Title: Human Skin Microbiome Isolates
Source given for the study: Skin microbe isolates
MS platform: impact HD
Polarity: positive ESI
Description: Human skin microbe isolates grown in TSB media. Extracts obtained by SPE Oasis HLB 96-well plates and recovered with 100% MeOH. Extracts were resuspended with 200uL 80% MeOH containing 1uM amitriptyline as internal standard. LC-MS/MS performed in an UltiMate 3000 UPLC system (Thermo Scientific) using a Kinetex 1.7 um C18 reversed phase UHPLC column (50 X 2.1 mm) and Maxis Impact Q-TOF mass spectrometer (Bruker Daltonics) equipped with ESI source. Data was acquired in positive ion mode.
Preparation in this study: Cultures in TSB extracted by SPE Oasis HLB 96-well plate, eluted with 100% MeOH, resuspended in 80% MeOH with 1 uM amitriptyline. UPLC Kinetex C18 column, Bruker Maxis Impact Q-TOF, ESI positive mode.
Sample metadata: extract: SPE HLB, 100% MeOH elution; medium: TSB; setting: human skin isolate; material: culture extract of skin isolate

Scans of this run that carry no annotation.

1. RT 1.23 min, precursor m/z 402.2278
70.0308:18 72.0468:25 86.0644:41 110.0432:21 129.0763:70 133.0353:100 143.0940:25 144.0563:16 157.0742:15 171.0909:52

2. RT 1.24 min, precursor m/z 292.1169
118.0378:12 130.0393:12 132.0551:13 144.0563:21 146.0361:70 147.0394:5 159.0689:19 170.0383:13 188.0506:100 189.0537:9

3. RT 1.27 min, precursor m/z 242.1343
70.0312:11 84.0122:100 86.0647:83 91.0239:9 113.0795:8 129.0399:11 141.0779:17 169.1128:17 195.0941:10 197.1094:55

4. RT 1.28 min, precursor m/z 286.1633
70.0307:100 84.0485:23 86.0645:39 110.0428:30 120.0532:14 127.0600:12 129.0760:14 136.0510:9 183.1283:59 189.1027:13

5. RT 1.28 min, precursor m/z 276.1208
84.0124:14 120.0538:100 144.0567:9 146.0362:32 156.0576:8 159.0695:10 184.0554:14 186.0712:15 188.0506:40 231.0962:12

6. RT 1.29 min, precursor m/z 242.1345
70.0308:11 84.0123:100 84.0491:11 86.0644:78 113.0798:10 141.0774:15 152.0812:10 169.1116:18 195.0926:13 197.1092:62

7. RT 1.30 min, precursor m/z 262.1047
91.0233:40 118.0381:24 130.0392:38 132.0547:29 144.0566:28 146.0361:100 159.0692:28 170.0384:32 175.0652:37 188.0508:84

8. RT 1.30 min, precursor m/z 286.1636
70.0307:100 84.0487:17 86.0648:25 110.0425:19 120.0538:9 127.0602:9 129.0758:13 136.0516:7 183.1288:52 189.1030:8

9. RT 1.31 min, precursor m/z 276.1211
84.0126:12 118.0378:10 120.0538:100 144.0566:12 146.0358:50 159.0688:15 184.0551:9 186.0710:11 188.0505:71 231.0970:14

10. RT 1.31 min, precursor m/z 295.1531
70.0305:4 84.0485:7 86.0641:4 91.0233:19 110.0430:7 119.0219:21 120.0539:13 129.0760:6 136.0505:100 137.0529:5

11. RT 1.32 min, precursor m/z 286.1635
70.0306:100 84.0486:16 86.0644:34 110.0430:16 120.0538:6 127.0605:8 129.0760:12 136.0508:5 183.1289:43 189.1031:12

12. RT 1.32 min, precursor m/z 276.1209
84.0122:14 118.0382:13 120.0537:99 144.0562:16 146.0361:75 159.0698:16 170.0390:11 186.0720:12 188.0506:100 231.0966:12

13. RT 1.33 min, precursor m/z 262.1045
91.0229:29 118.0376:25 120.0536:18 130.0392:36 132.0552:29 144.0563:29 146.0362:100 159.0692:26 170.0385:38 188.0503:88

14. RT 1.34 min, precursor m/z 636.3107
110.0429:71 129.0761:49 209.0845:22 355.1635:24 391.2015:70 392.2038:19 419.1974:95 420.2004:28 490.2371:34 636.3100:100

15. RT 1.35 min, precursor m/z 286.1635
70.0307:100 84.0490:13 86.0647:31 110.0434:11 120.0536:6 127.0599:5 129.0758:11 136.0503:8 183.1289:44 189.1043:7

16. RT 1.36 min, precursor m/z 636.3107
110.0430:79 129.0765:83 201.1049:20 209.0847:22 355.1638:27 391.2019:71 419.1976:97 420.2007:26 490.2378:31 636.3107:100

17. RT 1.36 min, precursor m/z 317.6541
84.0487:46 86.0645:25 120.0542:17 129.0762:100 141.0775:24 150.0349:15 156.0790:37 201.1046:70 213.0689:16 260.0934:19

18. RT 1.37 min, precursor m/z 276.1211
84.0125:7 118.0379:14 120.0538:54 130.0393:8 132.0553:10 144.0564:19 146.0361:80 159.0692:15 170.0387:12 188.0507:100

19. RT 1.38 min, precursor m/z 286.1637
70.0307:100 84.0492:18 86.0643:30 91.0231:6 110.0429:17 120.0529:7 127.0605:7 129.0763:18 136.0499:16 183.1288:44

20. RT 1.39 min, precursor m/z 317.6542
84.0486:50 86.0646:31 129.0765:100 141.0773:20 150.0349:18 156.0792:36 167.0595:16 201.1045:81 205.0785:20 260.0912:20

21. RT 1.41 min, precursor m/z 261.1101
91.0236:16 107.0203:100 113.0427:20 120.0538:44 136.0507:60 154.0502:38 155.0585:23 169.1123:16 170.0384:15 197.1091:37

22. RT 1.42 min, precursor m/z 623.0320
331.9430:11 393.9634:26 413.9707:15 415.9667:13 455.9822:20 475.9899:22 477.9849:42 540.0034:100 558.0149:35 623.0314:98

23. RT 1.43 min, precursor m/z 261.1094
70.0302:12 91.0229:12 107.0203:100 113.0428:15 119.0220:10 120.0533:19 136.0507:52 154.0505:35 155.0582:23 197.1091:20

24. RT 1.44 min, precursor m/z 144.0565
91.0231:22 103.0252:14 113.0015:10 115.0260:61 116.0327:17 117.0295:22 127.0266:17 128.0243:22 142.0401:18 144.0554:100

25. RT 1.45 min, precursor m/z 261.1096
70.0305:13 107.0204:100 113.0430:16 119.0222:10 120.0535:8 136.0506:55 154.0502:34 155.0584:22 188.0869:8 197.1091:14

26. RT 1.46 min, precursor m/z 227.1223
68.0145:17 72.0106:18 86.0284:100 114.0637:52 136.0870:28 154.0998:16 170.0465:21 182.0971:15 199.1258:22 227.1221:74

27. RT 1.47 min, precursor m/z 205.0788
91.0232:29 103.0248:40 114.0142:18 117.0296:8 118.0375:7 120.0535:100 121.0565:9 130.0393:15 131.0230:9 132.0550:19

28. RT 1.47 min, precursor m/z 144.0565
89.0071:11 103.0250:27 113.0013:20 115.0265:50 117.0297:38 127.0278:25 128.0248:16 129.0259:11 142.0400:23 144.0560:100

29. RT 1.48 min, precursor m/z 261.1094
70.0307:11 91.0233:7 107.0205:100 113.0432:16 119.0219:12 136.0505:54 154.0503:33 155.0584:22 188.0872:9 197.1096:15

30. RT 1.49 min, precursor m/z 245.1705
69.0359:14 70.0303:10 84.0482:12 86.0646:100 110.0430:16 120.0536:20 129.0764:15 154.0501:15 181.0772:17 199.0671:11

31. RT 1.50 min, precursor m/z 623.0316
331.9436:12 393.9629:23 413.9696:14 415.9650:16 455.9822:20 475.9893:21 477.9851:38 540.0038:100 558.0153:35 623.0309:99

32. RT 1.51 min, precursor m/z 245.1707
69.0353:8 70.0306:8 84.0491:12 86.0645:100 110.0428:12 120.0537:15 129.0765:9 154.0503:7 181.0772:14 199.0657:10

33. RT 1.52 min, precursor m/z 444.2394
70.0308:58 86.0649:23 127.0601:34 129.0764:39 143.0576:28 155.0578:46 183.1285:100 211.1259:27 244.1141:45 286.1619:34

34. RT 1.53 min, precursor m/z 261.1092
70.0306:11 107.0203:100 113.0428:15 119.0221:12 120.0537:18 136.0504:57 154.0505:37 155.0582:23 170.0470:20 188.0869:8

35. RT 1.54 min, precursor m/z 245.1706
69.0352:8 84.0487:12 86.0647:100 110.0426:6 120.0538:21 125.0444:10 129.0767:7 154.0505:9 181.0763:14 199.0682:8

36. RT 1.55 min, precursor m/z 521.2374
70.0305:3 107.0203:4 120.0539:3 136.0507:14 155.0584:7 189.0668:2 197.1091:2 233.1122:6 261.1092:100 262.1123:17

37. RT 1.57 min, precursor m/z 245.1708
70.0306:14 84.0488:20 86.0648:100 110.0430:11 120.0533:33 125.0439:14 129.0758:16 154.0493:17 181.0762:20 199.0679:12

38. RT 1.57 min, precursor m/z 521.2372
70.0309:2 107.0204:4 120.0540:3 136.0505:14 137.0542:2 155.0584:7 233.1122:6 261.1092:100 262.1124:17 263.1162:2

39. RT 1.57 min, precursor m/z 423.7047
70.0308:24 183.1282:28 201.0671:26 210.0711:44 211.1355:24 272.1223:51 301.1471:30 327.1668:24 419.1647:100 421.2481:32

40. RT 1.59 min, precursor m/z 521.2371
70.0305:2 107.0203:3 120.0540:2 136.0505:15 137.0537:1 155.0587:7 233.1122:6 261.1093:100 262.1126:18 263.1174:2

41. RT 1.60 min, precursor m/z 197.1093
70.0307:41 72.0467:13 98.0300:13 107.0199:17 124.0856:42 141.1141:17 153.0431:16 154.0505:100 169.1114:27 197.1093:33

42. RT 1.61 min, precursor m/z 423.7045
70.0310:24 129.0764:28 155.0586:27 183.1297:24 201.0672:24 210.0705:26 272.1221:58 280.0846:25 419.1645:100 421.2495:42

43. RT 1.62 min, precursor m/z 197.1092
70.0305:54 72.0465:11 98.0298:12 100.0465:14 124.0854:42 141.1143:11 153.0434:13 154.0505:100 169.1116:25 197.1092:27

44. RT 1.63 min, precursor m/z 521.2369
70.0305:2 107.0207:3 120.0535:2 136.0504:14 154.0498:1 155.0583:6 233.1126:5 261.1092:100 262.1124:16 263.1159:2

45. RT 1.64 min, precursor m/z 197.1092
70.0305:47 72.0467:16 98.0298:14 100.0462:12 124.0856:47 141.1143:10 153.0426:24 154.0504:100 169.1122:23 197.1096:34

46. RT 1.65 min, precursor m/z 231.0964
130.0393:21 143.0486:56 144.0554:12 146.0358:9 154.0421:15 156.0578:13 157.0654:11 158.0738:100 159.0766:8 168.0591:35

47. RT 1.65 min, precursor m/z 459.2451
129.0760:10 136.0504:13 155.0585:6 197.1095:44 217.1009:6 233.1115:5 261.1091:100 262.1118:14 280.0852:8 373.1675:5

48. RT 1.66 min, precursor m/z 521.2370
70.0306:3 120.0536:3 136.0505:14 155.0585:7 210.1051:3 233.1124:5 238.1027:3 261.1092:100 262.1125:17 495.2882:3

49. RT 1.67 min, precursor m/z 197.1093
70.0307:49 72.0470:15 98.0297:17 100.0461:14 124.0855:42 141.1140:11 153.0428:21 154.0506:100 169.1120:21 197.1096:27

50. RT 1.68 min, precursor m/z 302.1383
70.0307:100 84.0484:19 129.0764:25 130.0390:49 136.0501:20 146.0364:28 155.0583:17 159.0694:22 188.0507:97 244.1504:18

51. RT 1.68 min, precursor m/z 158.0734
91.0226:4 115.0263:24 116.0337:10 117.0301:15 130.0384:9 142.0405:15 143.0486:100 144.0523:11 156.0575:7 158.0739:14

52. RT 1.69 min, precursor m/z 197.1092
70.0307:51 72.0468:13 98.0300:20 100.0459:11 124.0855:42 141.1143:12 153.0426:21 154.0505:100 169.1118:23 197.1096:29

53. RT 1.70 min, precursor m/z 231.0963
118.0378:7 130.0393:22 143.0486:59 144.0551:12 146.0362:10 154.0420:15 156.0578:15 157.0653:11 158.0737:100 168.0589:37

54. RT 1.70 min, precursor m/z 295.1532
86.0645:1 91.0233:20 92.0270:1 107.0204:1 118.0378:2 119.0219:24 120.0256:2 121.0375:1 136.0505:100 137.0537:6

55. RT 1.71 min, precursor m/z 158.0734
91.0237:4 115.0267:19 116.0326:7 117.0297:10 130.0391:11 142.0407:15 143.0488:100 144.0515:10 156.0579:9 158.0729:12

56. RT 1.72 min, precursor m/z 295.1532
86.0647:2 91.0232:24 92.0271:2 107.0203:1 118.0379:3 119.0219:25 120.0254:2 121.0374:2 136.0505:100 137.0538:6

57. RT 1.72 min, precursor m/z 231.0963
118.0378:8 130.0393:22 143.0487:60 144.0550:12 146.0360:10 154.0420:14 156.0576:15 157.0653:12 158.0737:100 168.0590:38

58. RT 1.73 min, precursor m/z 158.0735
115.0267:22 116.0339:9 117.0302:15 128.0238:5 130.0393:10 142.0412:16 143.0486:100 144.0513:10 156.0586:8 158.0730:12

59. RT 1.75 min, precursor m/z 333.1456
101.0414:10 118.0378:6 132.0553:9 144.0565:11 146.0359:50 159.0689:27 187.1242:18 188.0508:100 189.0548:8 205.0785:8

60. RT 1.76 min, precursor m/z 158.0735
115.0267:20 116.0340:8 117.0300:14 128.0233:6 130.0390:10 142.0404:17 143.0485:100 144.0517:10 156.0579:8 158.0731:13

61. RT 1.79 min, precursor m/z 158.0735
91.0217:5 115.0268:20 116.0336:7 117.0299:14 130.0390:12 142.0406:17 143.0480:100 144.0516:8 156.0570:10 158.0738:12

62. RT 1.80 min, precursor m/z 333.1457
101.0414:8 132.0555:9 144.0567:10 146.0361:46 159.0691:28 170.0387:5 187.1240:7 188.0508:100 189.0541:7 205.0788:7

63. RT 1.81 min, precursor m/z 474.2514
130.0392:44 136.0506:50 166.0641:38 187.0878:47 197.1093:29 201.1052:87 212.0743:61 229.1018:100 246.1297:30 294.1323:35

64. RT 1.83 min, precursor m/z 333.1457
101.0414:8 118.0378:6 132.0552:8 144.0564:11 146.0360:48 159.0689:29 170.0385:6 188.0506:100 189.0538:7 205.0786:8

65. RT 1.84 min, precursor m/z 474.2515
130.0390:56 136.0503:49 166.0648:47 187.0876:46 197.1096:41 201.1044:87 212.0747:58 229.1022:100 246.1300:38 294.1328:31

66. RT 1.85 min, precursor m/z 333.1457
101.0414:8 118.0377:5 132.0551:8 144.0567:11 146.0361:48 159.0692:29 170.0383:6 188.0508:100 189.0546:7 205.0786:8

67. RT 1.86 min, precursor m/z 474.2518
129.0755:33 130.0397:48 136.0509:50 155.0586:28 166.0640:29 187.0877:39 201.1050:77 212.0741:51 229.1025:100 294.1325:34

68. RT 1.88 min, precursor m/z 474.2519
129.0768:43 130.0392:40 136.0504:45 155.0589:43 166.0639:37 187.0882:59 197.1092:50 201.1051:82 212.0757:62 229.1017:100

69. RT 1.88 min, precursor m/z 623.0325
331.9433:11 393.9641:22 413.9721:15 415.9655:13 455.9834:19 475.9900:22 477.9860:37 540.0046:100 558.0145:31 623.0315:97

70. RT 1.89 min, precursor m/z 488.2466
70.0308:27 120.0539:48 136.0506:94 147.0526:32 217.1162:47 244.1141:100 245.1136:42 295.1530:28 341.1724:72 342.1752:18

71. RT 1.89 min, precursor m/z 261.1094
91.0228:18 98.9456:20 103.0248:22 107.0204:43 110.0429:18 116.0422:17 120.0538:100 136.0503:49 146.0723:35 154.0498:26

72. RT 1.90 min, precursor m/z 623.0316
331.9442:14 393.9628:27 413.9716:18 415.9666:14 455.9824:21 475.9890:25 477.9854:39 540.0041:100 558.0145:34 623.0312:87

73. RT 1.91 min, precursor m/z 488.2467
70.0308:20 120.0537:37 129.0761:17 136.0509:25 147.0526:29 171.0549:14 217.1166:40 244.1140:100 245.1140:31 341.1710:60

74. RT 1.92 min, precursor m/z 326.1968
70.0305:73 84.0488:20 86.0645:34 110.0431:32 116.0429:40 120.0535:68 129.0766:22 136.0513:38 183.1286:100 229.1382:60

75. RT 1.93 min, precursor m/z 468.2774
70.0310:22 86.0647:20 129.0762:43 130.0603:27 136.0504:18 147.0891:42 181.0771:100 209.0738:52 260.1836:16 468.2768:79

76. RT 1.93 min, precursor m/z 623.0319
331.9442:12 393.9638:23 413.9703:13 415.9655:15 455.9837:20 475.9904:22 477.9856:38 540.0040:100 558.0138:28 623.0314:92

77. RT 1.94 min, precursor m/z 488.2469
70.0307:25 120.0538:54 129.0765:16 147.0526:24 171.0552:18 217.1159:41 244.1141:100 245.1146:33 341.1721:59 342.1740:14

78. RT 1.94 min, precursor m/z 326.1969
70.0309:70 86.0643:35 107.0206:39 110.0422:26 116.0432:53 120.0541:88 129.0766:22 136.0505:57 183.1290:100 229.1382:53

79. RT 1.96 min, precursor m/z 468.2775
70.0312:24 86.0647:19 127.0604:18 129.0763:38 130.0599:32 147.0892:44 181.0765:100 193.0779:20 209.0742:56 468.2767:89

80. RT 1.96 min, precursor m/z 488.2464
70.0307:27 120.0538:53 129.0762:19 147.0525:33 171.0559:16 217.1156:42 244.1139:100 245.1150:35 341.1726:74 342.1750:15

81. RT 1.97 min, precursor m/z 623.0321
331.9436:12 393.9632:21 413.9706:15 415.9652:14 455.9829:18 475.9883:24 477.9853:40 540.0040:100 558.0155:33 623.0311:98

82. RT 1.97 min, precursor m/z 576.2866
86.0646:12 129.0762:8 171.0543:19 185.1444:14 189.0674:49 213.1416:7 217.0649:100 218.0673:11 261.1298:22 316.1393:39

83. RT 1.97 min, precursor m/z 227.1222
84.0491:49 86.0287:52 86.0648:46 114.0267:54 125.0444:94 129.0761:39 136.0864:47 170.0462:100 181.0765:50 227.1221:68

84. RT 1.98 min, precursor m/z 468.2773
70.0310:25 86.0646:20 129.0762:40 130.0602:35 136.0508:20 147.0886:39 181.0765:100 193.0779:21 209.0740:61 468.2769:83

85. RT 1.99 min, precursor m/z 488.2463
70.0310:24 120.0536:43 127.0602:14 129.0768:16 147.0525:28 171.0549:20 217.1163:45 244.1139:100 245.1140:33 341.1722:77

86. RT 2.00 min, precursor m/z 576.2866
86.0641:7 129.0763:9 171.0553:16 185.1454:14 189.0675:45 213.1425:6 217.0644:100 218.0677:11 261.1297:22 316.1392:37

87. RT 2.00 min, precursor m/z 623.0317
331.9439:13 393.9643:26 413.9706:15 415.9664:13 455.9832:20 475.9892:24 477.9856:43 540.0037:100 558.0149:35 623.0316:99

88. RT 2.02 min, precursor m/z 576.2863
86.0646:10 120.0537:7 129.0760:8 171.0550:15 185.1450:15 189.0674:46 217.0646:100 218.0677:11 261.1303:20 316.1396:36

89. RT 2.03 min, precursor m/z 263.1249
84.0482:9 91.0227:12 103.0249:18 110.0428:8 116.0432:18 120.0537:100 121.0571:8 136.0502:7 146.0722:19 192.0820:9

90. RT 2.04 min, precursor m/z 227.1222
86.0281:67 114.0269:30 114.0634:39 125.0443:100 136.0867:38 153.0794:32 170.0466:36 181.0765:50 199.1243:26 227.1227:80

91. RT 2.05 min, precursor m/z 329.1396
70.0309:5 86.0640:8 103.0249:9 107.0203:10 116.0430:6 120.0537:100 121.0571:7 129.0767:7 136.0506:28 165.0331:5

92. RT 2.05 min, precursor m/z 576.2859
86.0278:12 86.0645:11 129.0769:16 171.0551:29 185.1454:13 189.0672:54 217.0645:100 261.1313:18 316.1403:32 375.1425:11

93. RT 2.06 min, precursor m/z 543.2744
86.0647:21 115.0594:28 143.0935:26 198.1048:26 226.1020:80 258.0939:44 259.0790:30 276.1060:28 356.1368:28 373.1639:100

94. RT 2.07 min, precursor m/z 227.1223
86.0283:74 114.0270:30 114.0637:31 125.0444:100 136.0868:39 153.0793:23 170.0473:36 181.0764:49 199.1252:29 227.1223:89

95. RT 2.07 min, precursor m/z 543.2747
70.0306:22 115.0590:28 143.0938:31 198.1042:29 226.1019:83 258.0934:36 259.0786:34 276.1060:31 356.1369:26 373.1640:100

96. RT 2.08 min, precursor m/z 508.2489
86.0647:12 110.0429:100 129.0761:12 155.0579:11 171.0549:13 209.0837:14 227.0970:53 391.2011:28 419.1976:19 508.2473:41

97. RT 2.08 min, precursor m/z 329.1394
70.0306:12 84.0488:8 86.0648:16 103.0255:12 107.0208:18 110.0430:8 116.0427:14 120.0538:100 129.0767:15 136.0507:39

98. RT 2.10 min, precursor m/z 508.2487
86.0646:13 110.0430:100 129.0765:13 155.0583:9 171.0556:11 209.0847:13 227.0974:55 391.2021:38 419.1976:23 508.2487:46

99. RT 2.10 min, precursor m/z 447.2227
70.0304:49 110.0431:61 127.0604:30 129.0763:46 155.0582:31 171.0550:31 183.1291:100 211.1270:31 227.1225:28 323.1729:34

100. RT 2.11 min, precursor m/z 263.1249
70.0308:14 84.0487:22 86.0645:10 103.0246:19 116.0427:18 120.0536:100 146.0723:38 169.1118:12 192.0818:10 209.1104:10

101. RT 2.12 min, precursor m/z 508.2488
86.0644:10 110.0430:100 111.0457:7 129.0759:8 171.0545:8 209.0849:13 227.0973:54 391.2009:29 419.1974:17 508.2479:40

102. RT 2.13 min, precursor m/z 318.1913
72.0467:15 84.0487:2 86.0646:5 87.0234:4 114.0635:18 129.0763:2 132.0762:2 159.0900:100 160.0931:5 187.0882:3

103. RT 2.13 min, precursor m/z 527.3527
127.0602:32 129.0763:36 155.0584:38 169.1119:100 197.1092:78 268.1517:38 307.2019:47 325.2131:43 399.2538:44 527.3524:89

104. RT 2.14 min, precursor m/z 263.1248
70.0305:11 84.0487:23 86.0647:12 103.0248:14 116.0429:20 120.0538:100 129.0760:10 146.0724:33 169.1114:10 192.0824:10

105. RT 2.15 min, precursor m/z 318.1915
72.0467:17 86.0646:5 87.0236:5 96.0507:2 114.0634:20 129.0765:1 132.0765:2 159.0903:100 160.0931:5 187.0882:2

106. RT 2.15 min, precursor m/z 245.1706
69.0358:9 70.0308:6 84.0122:11 86.0647:100 103.0255:3 120.0537:14 125.0454:3 132.0770:3 181.0766:7 197.1100:3

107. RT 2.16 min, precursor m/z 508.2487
86.0648:10 110.0430:100 129.0763:7 171.0552:8 209.0847:11 227.0972:53 391.2017:31 392.2037:7 419.1972:20 508.2483:43

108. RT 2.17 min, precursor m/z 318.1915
72.0466:18 86.0646:6 87.0237:5 96.0501:1 114.0635:22 129.0763:2 132.0762:2 159.0901:100 160.0931:5 187.0878:3

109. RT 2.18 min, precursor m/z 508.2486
86.0647:12 110.0429:100 171.0549:8 209.0849:11 213.1056:11 227.0976:50 310.1649:12 391.2012:29 419.1973:16 508.2475:38

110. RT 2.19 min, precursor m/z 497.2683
70.0307:15 127.0605:39 129.0760:7 133.0352:8 155.0584:59 156.0611:6 171.0550:6 213.0687:17 230.0970:100 231.0997:12

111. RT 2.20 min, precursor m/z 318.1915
72.0468:19 84.0486:2 86.0647:6 87.0237:5 114.0634:22 129.0764:3 132.0765:2 159.0902:100 160.0932:5 187.0879:2

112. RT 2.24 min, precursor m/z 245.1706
69.0359:8 70.0309:12 84.0122:40 84.0488:8 86.0645:100 103.0250:6 120.0537:29 130.0236:7 181.0769:9 228.0839:8

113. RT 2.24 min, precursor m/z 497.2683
70.0308:18 127.0602:46 129.0762:16 133.0352:8 155.0584:64 171.0554:11 213.0693:19 226.1020:7 230.0971:100 231.0999:14

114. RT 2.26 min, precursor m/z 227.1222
68.0145:52 86.0287:53 86.0648:59 137.0824:100 143.0486:65 149.0839:80 153.1156:64 158.0734:75 163.1004:83 191.0976:50

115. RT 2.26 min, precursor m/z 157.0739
91.0222:4 115.0264:18 116.0349:8 117.0291:12 128.0242:6 129.0435:4 130.0387:13 142.0407:15 143.0483:100 144.0522:10

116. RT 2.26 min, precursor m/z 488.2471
70.0308:32 120.0538:49 129.0763:19 147.0524:47 183.1288:32 217.1160:47 244.1139:100 245.1141:37 341.1722:75 342.1745:29

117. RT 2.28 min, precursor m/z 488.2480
70.0308:45 120.0537:59 147.0526:91 183.1290:85 201.0868:35 217.1161:47 244.1139:100 341.1725:68 342.1751:53 357.2046:38

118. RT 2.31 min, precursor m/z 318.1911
70.0306:6 72.0469:14 86.0647:6 87.0234:5 110.0423:4 114.0635:19 127.0604:4 129.0761:4 159.0901:100 160.0931:5
